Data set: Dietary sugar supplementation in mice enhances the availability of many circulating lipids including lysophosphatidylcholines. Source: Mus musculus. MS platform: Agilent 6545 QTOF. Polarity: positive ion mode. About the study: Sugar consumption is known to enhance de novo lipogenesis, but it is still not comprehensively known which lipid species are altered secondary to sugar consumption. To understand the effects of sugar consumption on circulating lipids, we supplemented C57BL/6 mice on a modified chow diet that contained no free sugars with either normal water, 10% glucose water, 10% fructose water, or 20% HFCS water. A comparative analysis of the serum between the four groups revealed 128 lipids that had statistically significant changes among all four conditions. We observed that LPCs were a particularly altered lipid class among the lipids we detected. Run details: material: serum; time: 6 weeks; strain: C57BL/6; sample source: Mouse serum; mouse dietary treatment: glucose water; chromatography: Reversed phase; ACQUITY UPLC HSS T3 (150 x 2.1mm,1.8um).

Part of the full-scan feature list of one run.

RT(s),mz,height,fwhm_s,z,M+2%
1030,1690.2,2.9e2,3,1,-
1030,820.6,7.1e2,7,-,-
1032,992.6,4.4e2,9,-,-
1032,747.5,9.6e2,6,-,-
1033,704.5,3.9e2,32,-,-
1033,660.5,3.6e2,21,-,-
1034,744.6,1.3e3,4,-,-
1034,672.4,3.6e2,12,-,-
1034,820.6,6.5e2,3,-,-
1034,607.4,3.9e2,5,-,-
1035,547.4,7.4e2,5,-,-
1035,634.5,7.0e2,4,1,-
1035,220.9,4.3e2,8,-,-
1035,264.9,3.3e2,3,-,-
1035,708.5,7.5e2,5,1,-
1035,346.3,6.5e2,6,-,-
1035,569.4,3.8e2,4,-,-
1035,199.0,3.4e2,2,-,-
1036,694.5,1.1e3,5,1,-
1036,744.6,1.5e3,6,1,-
1036,766.6,5.5e2,3,-,-
1036,864.5,3.7e2,5,-,-
1037,751.5,8.5e2,10,-,-
1037,665.6,5.7e2,12,-,-
1037,580.5,3.5e2,4,-,-
1038,772.5,8.2e2,10,1,-
1038,650.6,5.4e2,6,-,-
1038,651.6,4.8e2,9,-,-
1038,819.6,5.0e2,11,-,-
1039,582.5,9.2e2,6,1,-
1039,919.6,5.5e2,11,-,-
1039,883.5,2.8e2,6,-,-
1040,820.1,8.3e2,7,-,-
1040,959.5,7.5e2,8,-,-
1040,818.6,7.2e2,10,1,-
1040,1002.5,4.8e2,9,-,-
1040,804.6,4.6e2,10,1,-
1040,752.6,3.0e2,5,-,-
1041,794.6,9.3e2,3,-,-
1041,981.5,5.7e2,9,-,-
